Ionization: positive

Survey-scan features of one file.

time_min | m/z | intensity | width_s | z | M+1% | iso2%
22.07 | 812.419 | 1.3e4 | 51 | - | - | -
22.07 | 235.184 | 1.2e4 | 19 | - | - | -
22.07 | 198.185 | 1.1e4 | 14 | - | - | -
22.10 | 834.407 | 1.7e4 | 18 | - | - | -
22.10 | 189.015 | 1.1e4 | 70 | - | - | -
22.10 | 405.208 | 9.2e3 | 44 | - | - | -
22.13 | 610.295 | 1.3e4 | 16 | - | - | -
22.21 | 164.020 | 3.0e4 | 6 | - | - | -
22.21 | 1495.824 | 1.6e4 | 219 | - | - | -
22.25 | 304.634 | 1.6e4 | 60 | - | - | -
22.25 | 188.017 | 1.5e4 | 18 | - | - | -
22.25 | 189.019 | 1.1e4 | 16 | - | - | -
22.25 | 309.997 | 9.7e3 | 28 | - | - | -
22.25 | 198.185 | 9.6e3 | 7 | - | - | -
22.27 | 612.289 | 1.1e4 | 20 | - | - | -
22.27 | 833.517 | 9.1e3 | 14 | - | - | -
22.31 | 308.000 | 1.2e4 | 19 | - | - | -
22.37 | 188.020 | 1.3e4 | 12 | - | - | -
22.37 | 309.997 | 9.6e3 | 23 | - | - | -
22.45 | 697.233 | 3.6e4 | 6 | - | - | -
22.45 | 142.097 | 9.2e3 | 63 | - | - | -
22.48 | 381.035 | 3.0e4 | 102 | - | - | -
22.48 | 188.019 | 1.8e4 | 28 | - | - | -
22.48 | 1102.622 | 1.0e4 | 46 | - | - | -
22.48 | 117.590 | 8.8e3 | 43 | - | - | -
22.54 | 382.029 | 1.9e4 | 34 | - | - | -
22.57 | 1132.737 | 1.0e4 | 21 | - | - | -
22.61 | 353.170 | 4.3e4 | 7 | - | - | -
22.61 | 380.039 | 1.1e4 | 18 | - | - | -
22.66 | 310.067 | 4.1e4 | 7 | - | - | -
22.66 | 610.273 | 1.7e4 | 23 | - | - | -
22.66 | 198.185 | 1.2e4 | 23 | - | - | -
22.66 | 324.207 | 9.7e3 | 14 | - | - | -
22.66 | 239.211 | 9.3e3 | 34 | - | - | -
22.69 | 376.042 | 4.1e4 | 198 | - | - | -
22.69 | 545.943 | 1.3e4 | 12 | - | - | -
22.72 | 249.206 | 2.0e4 | 33 | - | - | -
22.72 | 267.236 | 8.8e3 | 10 | - | - | -
22.75 | 1119.649 | 1.2e4 | 28 | - | - | -
22.78 | 188.016 | 1.9e4 | 32 | - | - | -
